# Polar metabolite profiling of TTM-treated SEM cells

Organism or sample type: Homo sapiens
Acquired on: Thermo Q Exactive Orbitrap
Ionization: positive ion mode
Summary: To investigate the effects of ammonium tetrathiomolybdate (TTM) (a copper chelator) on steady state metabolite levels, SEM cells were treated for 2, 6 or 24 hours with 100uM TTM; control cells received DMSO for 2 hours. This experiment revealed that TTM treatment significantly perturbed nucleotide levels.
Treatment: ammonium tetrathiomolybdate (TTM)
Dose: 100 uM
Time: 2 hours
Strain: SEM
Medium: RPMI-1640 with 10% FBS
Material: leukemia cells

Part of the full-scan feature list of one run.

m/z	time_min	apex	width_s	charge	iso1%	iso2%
203.091	5.87	2.9e5	18	-	-	-
190.050	5.87	1.3e5	55	-	-	-
258.109	5.87	1.3e5	7	-	-	-
517.043	5.89	3.1e5	45	-	-	-
134.118	5.89	2.4e5	33	-	-	-
278.124	5.89	2.1e5	59	-	-	-
182.093	5.89	2.1e5	18	-	-	-
518.036	5.89	1.2e5	12	-	-	-
131.163	5.89	1.1e5	7	-	-	-
133.032	5.91	6.8e5	22	-	-	-
184.080	5.91	1.7e5	22	-	-	-
285.080	5.91	1.3e5	6	-	-	-
394.354	5.91	1.2e5	28	-	-	-
158.068	5.93	5.3e5	18	-	-	-
155.069	5.93	5.0e5	22	-	-	-
246.114	5.93	3.1e5	30	-	-	-
104.053	5.93	2.5e5	18	-	-	-
140.045	5.93	1.8e5	20	-	-	-
577.009	5.93	1.8e5	39	-	-	-
109.102	5.93	1.6e5	24	-	-	-
107.066	5.93	1.5e5	14	-	-	-
224.056	5.93	1.4e5	15	-	-	-
659.043	5.93	1.3e5	23	-	-	-
79.029	5.93	1.1e5	18	-	-	-
109.064	5.95	7.2e5	20	-	-	-
276.128	5.95	4.3e5	32	-	-	-
277.137	5.95	1.3e5	15	-	-	-
84.064	5.95	1.2e5	30	-	-	-
830.909	5.95	1.1e5	10	-	-	-
144.139	5.95	1.1e5	13	-	-	-
300.202	5.95	1.0e5	10	-	-	-
222.117	5.97	3.0e5	32	-	-	-
242.103	5.97	2.1e5	90	-	-	-
137.046	5.97	1.8e5	38	-	-	-
256.176	5.97	1.6e5	45	-	-	-
468.391	5.97	1.4e5	6	-	-	-
308.280	5.97	1.2e5	10	-	-	-
226.160	5.97	9.9e4	16	-	-	-
549.015	5.99	7.1e5	30	-	-	-
203.113	5.99	6.4e5	17	-	-	-
307.077	5.99	2.9e5	20	-	-	-
103.061	5.99	1.4e5	9	-	-	-
186.124	5.99	1.3e5	17	-	-	-
211.089	6.01	1.7e5	28	-	-	-
498.029	6.01	1.3e5	35	-	-	-
413.023	6.01	1.2e5	41	-	-	-
204.101	6.03	5.9e5	17	-	-	-
182.191	6.03	2.1e5	44	-	-	-
229.100	6.05	6.5e5	25	-	-	-
349.142	6.05	4.7e5	24	-	-	-
172.072	6.05	3.2e5	15	-	-	-
263.070	6.05	2.8e5	31	-	-	-
218.176	6.05	1.8e5	22	-	-	-
118.066	6.05	1.7e5	38	-	-	-
142.087	6.05	1.2e5	13	-	-	-
166.071	6.05	1.0e5	16	-	-	-
247.110	6.06	9.9e5	41	-	-	-
260.113	6.06	7.0e5	36	-	-	-
103.052	6.06	3.2e5	36	-	-	-
226.119	6.06	9.3e4	10	-	-	-
120.070	6.08	5.2e5	43	-	-	-
912.012	6.08	1.7e5	26	-	-	-
322.114	6.08	1.4e5	9	-	-	-
282.098	6.08	1.4e5	47	-	-	-
281.081	6.10	3.0e5	29	-	-	-
643.084	6.10	1.6e5	31	-	-	-
284.198	6.10	1.1e5	8	-	-	-
258.109	6.10	8.9e4	9	-	-	-
121.063	6.12	2.3e5	44	-	-	-
348.146	6.12	1.2e5	18	-	-	-
240.143	6.12	1.0e5	7	-	-	-
120.069	6.14	3.5e5	23	-	-	-
144.079	6.14	1.4e5	16	-	-	-
149.060	6.14	1.0e5	7	-	-	-
145.170	6.14	9.5e4	6	-	-	-
546.008	6.16	1.6e5	32	-	-	-
102.052	6.18	6.0e5	25	-	-	-
236.113	6.18	3.3e5	32	-	-	-
141.060	6.18	2.0e5	5	-	-	-
240.099	6.18	1.7e5	28	-	-	-
300.202	6.18	1.2e5	9	-	-	-
378.970	6.18	1.2e5	28	-	-	-
294.055	6.18	1.2e5	30	-	-	-
184.109	6.20	6.7e5	54	-	-	-
576.006	6.20	6.1e5	51	-	-	-
102.059	6.20	5.6e5	12	-	-	-
216.098	6.20	2.8e5	14	-	-	-
159.069	6.20	2.8e5	15	-	-	-
170.118	6.20	2.1e5	79	-	-	-
120.072	6.20	2.1e5	39	-	-	-
811.978	6.20	1.5e5	18	-	-	-
126.075	6.20	1.4e5	32	-	-	-
557.996	6.20	1.3e5	18	-	-	-
300.120	6.20	1.2e5	7	-	-	-
449.339	6.20	1.1e5	25	-	-	-
159.084	6.22	3.9e5	17	-	-	-
159.083	6.22	2.4e5	15	-	-	-
141.071	6.22	2.3e5	17	-	-	-
602.003	6.22	1.7e5	52	-	-	-
258.117	6.22	1.1e5	15	-	-	-
159.070	6.24	3.1e5	8	-	-	-
218.086	6.24	2.0e5	18	-	-	-
408.370	6.24	1.3e5	17	-	-	-
336.130	6.24	8.4e4	13	-	-	-
185.074	6.26	1.3e5	14	-	-	-
112.051	6.26	1.0e5	10	-	-	-
331.003	6.26	8.3e4	10	-	-	-
164.082	6.28	2.0e5	17	-	-	-
168.158	6.28	1.8e5	74	-	-	-
278.249	6.28	1.0e5	13	-	-	-
164.144	6.28	9.6e4	10	-	-	-
419.966	6.29	5.8e5	92	-	-	-
305.135	6.29	4.6e5	65	-	-	-
160.074	6.29	3.8e5	17	-	-	-
142.064	6.29	3.6e5	15	-	-	-
141.062	6.29	3.2e5	10	-	-	-
400.245	6.29	1.5e5	14	-	-	-
175.108	6.29	1.5e5	30	-	-	-
830.909	6.29	1.5e5	24	-	-	-
570.459	6.29	1.4e5	30	-	-	-
274.275	6.29	1.2e5	14	-	-	-
141.074	6.29	1.1e5	12	-	-	-
512.417	6.29	1.1e5	12	-	-	-
96.081	6.29	9.7e4	12	-	-	-
365.208	6.29	9.6e4	21	-	-	-
293.197	6.29	9.6e4	10	-	-	-
172.097	6.29	9.0e4	6	-	-	-
115.087	6.29	8.7e4	9	-	-	-
434.937	6.31	8.1e5	96	-	-	-
120.062	6.31	3.6e5	10	-	-	-
235.081	6.31	1.3e5	40	-	-	-
137.108	6.31	1.0e5	18	-	-	-
166.072	6.31	9.8e4	15	-	-	-
185.165	6.33	1.4e5	45	-	-	-
331.154	6.33	8.3e4	8	-	-	-
123.100	6.35	1.3e5	23	-	-	-
127.051	6.35	9.2e4	13	-	-	-
90.548	6.35	8.4e4	9	-	-	-
101.071	6.37	2.5e5	73	-	-	-
679.980	6.37	1.7e5	52	-	-	-
131.118	6.37	1.3e5	18	-	-	-
368.265	6.37	9.9e4	14	-	-	-
594.017	6.37	9.6e4	14	-	-	-
242.078	6.37	9.5e4	13	-	-	-
836.917	6.39	8.0e5	58	1	35	30
244.093	6.39	4.8e5	69	-	-	-
102.060	6.39	3.1e5	17	-	-	-
514.091	6.39	2.0e5	30	-	-	-
436.933	6.39	1.4e5	35	-	-	-
468.391	6.39	1.2e5	27	-	-	-
300.202	6.39	8.8e4	5	-	-	-
455.034	6.41	4.5e5	40	-	-	-
852.891	6.41	3.2e5	18	1	35	-
211.108	6.41	2.0e5	20	-	-	-
128.144	6.43	1.2e5	12	-	-	-
379.995	6.43	8.6e4	7	-	-	-
190.181	6.45	1.1e5	8	-	-	-
247.129	6.47	8.4e5	18	-	-	-
129.105	6.47	3.0e5	40	-	-	-
116.046	6.47	1.7e5	13	-	-	-
165.051	6.47	1.5e5	22	-	-	-
289.093	6.47	9.5e4	8	-	-	-
290.135	6.49	1.5e5	18	-	-	-
631.054	6.49	1.4e5	18	-	-	-
250.052	6.51	2.7e5	42	-	-	-
365.998	6.51	1.6e5	9	-	-	-
513.088	6.53	8.5e5	50	-	-	-
133.072	6.53	8.3e5	9	-	-	-
178.123	6.53	3.2e5	38	-	-	-
440.944	6.53	2.0e5	21	-	-	-
351.141	6.53	1.5e5	27	-	-	-
413.143	6.53	1.2e5	14	-	-	-
118.066	6.53	1.1e5	10	-	-	-
170.093	6.54	5.0e5	37	-	-	-
244.101	6.54	1.1e5	7	-	-	-
84.064	6.54	9.7e4	9	-	-	-
289.056	6.56	3.2e5	42	-	-	-
263.158	6.56	2.0e5	16	-	-	-
183.113	6.56	1.5e5	8	-	-	-
223.108	6.56	1.4e5	14	-	-	-
204.044	6.56	1.4e5	20	-	-	-
154.134	6.56	1.2e5	20	-	-	-
331.154	6.56	1.1e5	8	-	-	-
436.144	6.58	8.3e5	16	-	-	-
118.123	6.58	7.1e5	18	-	-	-
203.140	6.58	6.6e5	16	-	-	-
243.061	6.58	1.5e5	10	-	-	-
311.038	6.58	1.1e5	17	-	-	-
142.087	6.58	1.1e5	13	-	-	-
332.146	6.62	1.3e5	13	-	-	-
273.072	6.64	1.9e5	21	-	-	-
337.054	6.64	1.5e5	12	-	-	-
358.125	6.64	1.4e5	13	-	-	-
286.250	6.64	1.4e5	52	-	-	-
180.066	6.66	9.7e5	15	-	-	-
143.046	6.66	8.5e5	16	-	-	-
271.093	6.66	6.9e5	22	-	-	-
286.104	6.66	6.5e5	21	-	-	-
262.129	6.66	6.1e5	17	-	-	-
367.006	6.66	6.0e5	16	-	-	-
